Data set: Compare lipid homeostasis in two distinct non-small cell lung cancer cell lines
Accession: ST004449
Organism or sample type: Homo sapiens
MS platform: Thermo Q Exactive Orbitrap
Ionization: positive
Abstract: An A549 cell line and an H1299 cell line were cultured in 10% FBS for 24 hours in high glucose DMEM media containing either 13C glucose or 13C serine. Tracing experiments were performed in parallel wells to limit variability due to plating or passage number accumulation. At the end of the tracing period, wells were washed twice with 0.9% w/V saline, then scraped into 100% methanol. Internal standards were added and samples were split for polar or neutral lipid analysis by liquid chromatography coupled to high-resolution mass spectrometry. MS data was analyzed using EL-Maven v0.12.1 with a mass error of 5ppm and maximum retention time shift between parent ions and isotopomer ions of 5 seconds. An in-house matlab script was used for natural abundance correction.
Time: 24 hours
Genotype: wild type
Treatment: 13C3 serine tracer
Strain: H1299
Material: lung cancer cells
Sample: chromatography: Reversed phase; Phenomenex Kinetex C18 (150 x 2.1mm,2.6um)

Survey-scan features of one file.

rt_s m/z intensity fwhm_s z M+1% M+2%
480 429.2609 1.8e5 6 - - -
480 552.3058 1.5e5 5 1 28 -
481 530.3240 7.1e5 5 1 30 -
481 538.3162 1.8e5 6 1 46 -
481 333.3126 2.6e5 5 1 19 -
481 313.1584 2.3e5 5 1 21 -
481 509.3450 2.0e5 6 - - -
482 504.3894 1.7e5 7 1 30 -
482 437.2304 1.5e5 5 1 20 -
482 410.2933 1.4e6 5 1 20 4
482 415.2487 3.5e5 5 1 20 -
483 548.3708 2.2e5 7 - - -
483 598.3866 2.1e5 6 1 42 -
484 438.2977 1.3e6 6 1 23 8
484 517.3035 6.1e5 6 - - -
484 325.1584 3.2e5 5 1 20 -
484 455.3290 3.2e5 6 1 24 -
484 460.2803 2.2e5 6 1 20 -
484 584.4731 5.4e5 6 1 31 6
484 472.3337 5.4e5 5 - - -
484 346.2163 3.7e5 6 1 27 -
484 378.2061 3.1e5 6 1 29 -
484 511.2956 2.0e5 5 1 25 -
484 351.1717 1.8e5 6 - - -
485 676.4547 7.7e5 10 - - -
485 730.4630 1.7e5 6 1 36 -
485 333.2997 1.7e5 6 1 23 -
485 496.3443 8.7e5 6 1 26 -
485 360.3519 7.1e5 6 1 22 -
486 392.1913 2.0e5 230 - - -
487 399.3256 4.9e5 6 1 30 -
487 677.4581 2.9e5 10 1 19 -
487 295.1944 1.9e5 7 1 16 -
487 313.2048 1.6e5 7 1 20 -
487 439.3180 4.5e5 5 1 47 -
487 576.3295 3.6e5 6 1 27 -
487 551.4347 2.1e5 5 1 34 -
487 299.2579 1.8e5 7 1 23 -
487 579.4335 1.6e5 5 1 47 -
487 359.2790 1.5e5 5 1 21 -
